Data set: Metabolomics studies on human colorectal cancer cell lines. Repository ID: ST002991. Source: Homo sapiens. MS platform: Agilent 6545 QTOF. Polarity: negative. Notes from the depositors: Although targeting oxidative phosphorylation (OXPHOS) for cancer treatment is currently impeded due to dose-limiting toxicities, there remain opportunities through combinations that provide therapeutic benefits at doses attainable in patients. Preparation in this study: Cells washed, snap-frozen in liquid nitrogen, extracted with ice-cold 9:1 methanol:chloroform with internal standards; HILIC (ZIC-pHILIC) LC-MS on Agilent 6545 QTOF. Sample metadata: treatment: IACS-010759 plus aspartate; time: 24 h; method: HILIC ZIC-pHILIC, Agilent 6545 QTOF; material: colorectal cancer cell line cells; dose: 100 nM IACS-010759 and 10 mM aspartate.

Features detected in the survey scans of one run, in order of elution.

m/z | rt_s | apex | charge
302.928 | 428 | 3.7e3 | -
112.999 | 429 | 4.2e3 | -
163.987 | 429 | 3.7e3 | -
265.148 | 429 | 3.2e3 | -
498.952 | 429 | 9.7e3 | -
94.005 | 429 | 3.6e3 | -
426.837 | 429 | 3.6e3 | -
391.092 | 429 | 2.5e3 | -
389.099 | 429 | 2.5e3 | -
339.199 | 430 | 1.0e4 | -
116.934 | 430 | 3.1e3 | -
649.808 | 430 | 2.8e3 | -
112.985 | 431 | 7.0e3 | -
239.157 | 431 | 6.4e3 | -
114.936 | 431 | 5.8e3 | -
373.083 | 431 | 5.7e3 | -
247.457 | 431 | 5.5e3 | -
258.940 | 431 | 4.1e3 | -
1171.978 | 431 | 2.8e3 | -
651.804 | 431 | 2.7e3 | -
94.017 | 431 | 2.5e3 | -
388.989 | 431 | 9.1e3 | -
494.993 | 431 | 6.3e3 | -
196.045 | 431 | 6.3e3 | -
242.194 | 431 | 3.7e3 | -
478.293 | 431 | 3.3e3 | -
154.087 | 431 | 2.9e3 | -
599.318 | 431 | 2.7e3 | -
115.076 | 432 | 9.1e3 | -
242.175 | 432 | 8.1e3 | -
375.031 | 432 | 6.0e3 | -
260.128 | 432 | 5.7e3 | -
115.090 | 432 | 5.4e3 | -
228.178 | 432 | 5.0e3 | -
147.042 | 432 | 4.1e3 | -
66.020 | 432 | 3.8e3 | -
372.091 | 432 | 3.3e3 | -
260.148 | 432 | 3.2e3 | -
452.279 | 432 | 3.1e3 | -
87.020 | 432 | 2.4e3 | -
255.086 | 432 | 2.4e3 | -
149.994 | 432 | 2.2e3 | -
227.129 | 433 | 9.9e3 | -
202.108 | 433 | 9.8e3 | -
228.160 | 433 | 9.2e3 | -
156.005 | 433 | 8.7e3 | -
214.162 | 433 | 8.6e3 | -
341.160 | 433 | 8.4e3 | -
83.050 | 433 | 8.1e3 | -
157.050 | 433 | 7.9e3 | -
171.065 | 433 | 7.9e3 | -
236.094 | 433 | 7.8e3 | -
66.010 | 433 | 7.8e3 | -
241.144 | 433 | 7.8e3 | -
143.035 | 433 | 7.4e3 | -
173.080 | 433 | 7.3e3 | -
127.053 | 433 | 6.9e3 | -
101.061 | 433 | 6.0e3 | -
290.990 | 433 | 5.8e3 | -
199.060 | 433 | 5.8e3 | -
187.076 | 433 | 5.7e3 | -
317.160 | 433 | 5.7e3 | -
172.986 | 433 | 5.6e3 | -
202.126 | 433 | 5.5e3 | -
115.040 | 433 | 5.5e3 | -
185.045 | 433 | 5.4e3 | -
185.081 | 433 | 4.9e3 | -
143.070 | 433 | 4.9e3 | -
213.076 | 433 | 4.7e3 | -
152.986 | 433 | 4.4e3 | -
141.055 | 433 | 4.4e3 | -
300.119 | 433 | 4.4e3 | -
301.126 | 433 | 4.2e3 | -
157.086 | 433 | 4.1e3 | -
259.118 | 433 | 4.1e3 | -
87.008 | 433 | 3.9e3 | -
514.674 | 433 | 3.8e3 | 2
258.170 | 433 | 3.6e3 | -
79.958 | 433 | 3.5e3 | -
943.530 | 433 | 3.5e3 | -
729.086 | 433 | 3.4e3 | -
300.143 | 433 | 3.4e3 | -
155.071 | 433 | 3.4e3 | -
83.062 | 433 | 3.3e3 | -
125.061 | 433 | 3.3e3 | -
175.061 | 433 | 3.3e3 | -
345.155 | 433 | 3.3e3 | -
223.108 | 433 | 3.1e3 | -
199.095 | 433 | 3.0e3 | -
153.001 | 433 | 2.7e3 | -
284.150 | 433 | 2.6e3 | -
271.079 | 433 | 2.3e3 | -
1030.352 | 433 | 1.1e4 | 1
220.064 | 433 | 1.0e4 | -
203.092 | 433 | 9.9e3 | -
156.996 | 433 | 9.6e3 | -
121.042 | 433 | 9.6e3 | -
178.066 | 433 | 9.1e3 | -
303.165 | 433 | 9.0e3 | -
189.093 | 433 | 8.9e3 | -
